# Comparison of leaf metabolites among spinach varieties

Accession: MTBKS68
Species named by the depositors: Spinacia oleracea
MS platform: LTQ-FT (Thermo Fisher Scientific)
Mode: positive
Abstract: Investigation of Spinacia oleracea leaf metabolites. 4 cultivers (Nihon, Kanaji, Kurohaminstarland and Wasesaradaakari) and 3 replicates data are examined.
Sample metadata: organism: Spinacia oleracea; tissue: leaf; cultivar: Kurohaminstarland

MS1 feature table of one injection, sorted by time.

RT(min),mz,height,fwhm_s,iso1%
54.48,792.546,1.5e4,14,-
54.48,1383.724,2.6e3,17,-
54.52,235.182,2.0e4,13,-
54.52,407.746,1.8e4,8,-
54.52,859.489,8.6e3,13,-
54.52,1114.728,5.9e3,67,-
54.55,1197.675,5.4e3,19,127
54.55,380.042,2.5e3,27,-
54.62,797.518,3.7e4,60,42
54.62,813.492,3.2e4,29,53
54.62,235.182,2.0e4,8,-
54.62,926.584,1.0e4,31,70
54.62,188.020,9.1e3,8,-
54.62,117.590,4.1e3,8,-
54.62,609.314,3.1e3,17,-
54.66,402.810,6.9e3,27,-
54.66,189.019,5.5e3,17,-
54.66,940.598,5.4e3,15,-
54.66,784.602,5.0e3,27,-
54.69,653.572,7.6e3,60,-
54.69,280.248,7.4e3,29,-
54.69,764.538,7.0e3,23,-
54.69,695.499,4.8e3,23,-
54.69,784.551,4.6e3,38,-
54.69,609.242,3.5e3,15,-
54.69,236.177,2.7e3,27,-
54.73,266.232,1.0e4,33,-
54.73,1272.727,1.0e4,29,-
54.73,786.591,8.8e3,27,-
54.73,934.646,8.6e3,17,64
54.73,1120.728,7.2e3,72,-
54.73,1201.767,7.1e3,44,-
54.76,381.035,1.4e4,27,-
54.76,719.602,7.9e3,15,-
54.76,751.525,6.7e3,25,-
54.76,727.363,6.6e3,40,-
54.76,897.584,2.9e3,17,-
54.80,1123.613,1.1e4,37,-
54.80,1040.481,9.7e3,19,60
54.80,1122.642,7.4e3,27,-
